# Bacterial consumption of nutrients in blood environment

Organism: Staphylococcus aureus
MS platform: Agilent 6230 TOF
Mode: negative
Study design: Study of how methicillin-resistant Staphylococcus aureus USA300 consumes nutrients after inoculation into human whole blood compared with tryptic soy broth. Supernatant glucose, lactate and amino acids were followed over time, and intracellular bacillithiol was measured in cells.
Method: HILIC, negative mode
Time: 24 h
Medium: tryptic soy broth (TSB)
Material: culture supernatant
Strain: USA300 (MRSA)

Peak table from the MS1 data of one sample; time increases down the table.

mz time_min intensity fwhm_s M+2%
573.310 11.46 7.2e3 11 -
639.329 11.46 7.2e3 10 -
415.178 11.46 6.9e3 4 -
776.418 11.46 6.6e3 4 -
593.305 11.46 6.2e3 6 -
429.197 11.48 4.4e4 6 -
425.212 11.48 3.6e4 5 -
793.448 11.48 2.9e4 4 -
459.207 11.48 2.8e4 7 -
360.146 11.48 2.7e4 4 -
654.396 11.48 2.4e4 3 -
534.303 11.48 2.4e4 6 -
510.261 11.48 2.1e4 5 -
519.300 11.48 1.9e4 4 -
411.198 11.48 1.8e4 19 -
591.316 11.48 1.8e4 4 -
379.208 11.48 1.8e4 5 -
383.185 11.48 1.7e4 10 -
443.210 11.48 1.5e4 5 -
583.321 11.48 1.5e4 6 -
457.227 11.48 1.5e4 5 -
503.234 11.48 1.3e4 6 -
490.272 11.48 1.2e4 7 -
512.240 11.48 1.1e4 9 -
635.312 11.48 1.1e4 5 -
1055.606 11.48 1.0e4 8 -
569.311 11.48 1.0e4 6 -
717.397 11.48 9.6e3 11 -
361.232 11.48 8.5e3 4 -
492.267 11.48 8.0e3 8 -
570.283 11.48 7.8e3 6 -
514.253 11.48 7.4e3 4 -
757.418 11.48 6.5e3 6 -
606.320 11.48 6.3e3 7 -
703.378 11.48 6.3e3 7 -
476.247 11.48 6.2e3 7 -
761.416 11.48 6.0e3 9 -
620.326 11.48 5.4e3 4 -
352.197 11.50 4.3e4 5 -
644.343 11.50 4.2e4 4 -
389.220 11.50 3.3e4 8 -
656.381 11.50 3.1e4 5 -
713.402 11.50 3.0e4 5 -
340.160 11.50 2.5e4 5 -
612.370 11.50 2.2e4 5 -
503.354 11.50 2.1e4 4 -
84.008 11.50 2.1e4 22 -
631.356 11.50 1.9e4 6 -
767.447 11.50 8.9e3 4 -
472.268 11.50 8.4e3 4 -
463.265 11.51 4.0e4 8 -
558.321 11.51 2.9e4 7 -
245.061 11.51 2.3e4 4 -
571.298 11.51 2.3e4 6 -
159.979 11.51 1.2e4 5 -
160.976 11.51 1.1e4 6 -
272.960 11.51 1.1e4 4 -
987.501 11.51 6.8e3 8 -
664.354 11.51 6.3e3 8 -
313.050 11.51 5.8e3 4 -
280.142 11.53 3.7e4 5 -
500.174 11.53 3.7e4 5 -
380.142 11.53 3.1e4 4 -
426.270 11.53 2.8e4 6 -
459.275 11.53 2.4e4 4 -
327.065 11.53 2.0e4 5 -
602.307 11.53 1.3e4 7 -
282.138 11.53 1.2e4 4 -
504.242 11.53 1.1e4 6 -
678.370 11.53 1.0e4 7 -
729.398 11.53 9.7e3 6 -
215.138 11.53 9.7e3 9 -
659.366 11.53 9.7e3 12 -
665.344 11.53 9.6e3 6 -
400.177 11.55 2.7e4 8 36
624.281 11.55 1.7e4 5 -
532.285 11.55 1.5e4 4 -
662.304 11.55 1.2e4 7 -
374.070 11.55 1.1e4 23 -
389.037 11.55 8.0e3 4 -
449.174 11.55 8.0e3 6 -
937.524 11.55 7.8e3 5 -
446.258 11.56 4.3e4 7 -
174.955 11.56 4.3e4 7 -
310.150 11.56 3.9e4 7 -
614.334 11.56 3.5e4 15 -
810.452 11.56 1.9e4 12 26
355.232 11.56 1.5e4 7 -
753.434 11.56 1.4e4 7 -
391.166 11.56 1.4e4 7 -
422.156 11.56 1.1e4 6 -
616.324 11.56 9.8e3 6 -
216.059 11.56 7.1e3 5 -
1037.989 11.56 6.3e3 16 -
189.040 11.56 5.5e3 6 -
199.070 11.56 5.4e3 11 -
313.184 11.58 4.3e4 8 -
497.172 11.58 4.1e4 10 -
523.265 11.58 3.7e4 9 37
367.175 11.58 3.2e4 4 -
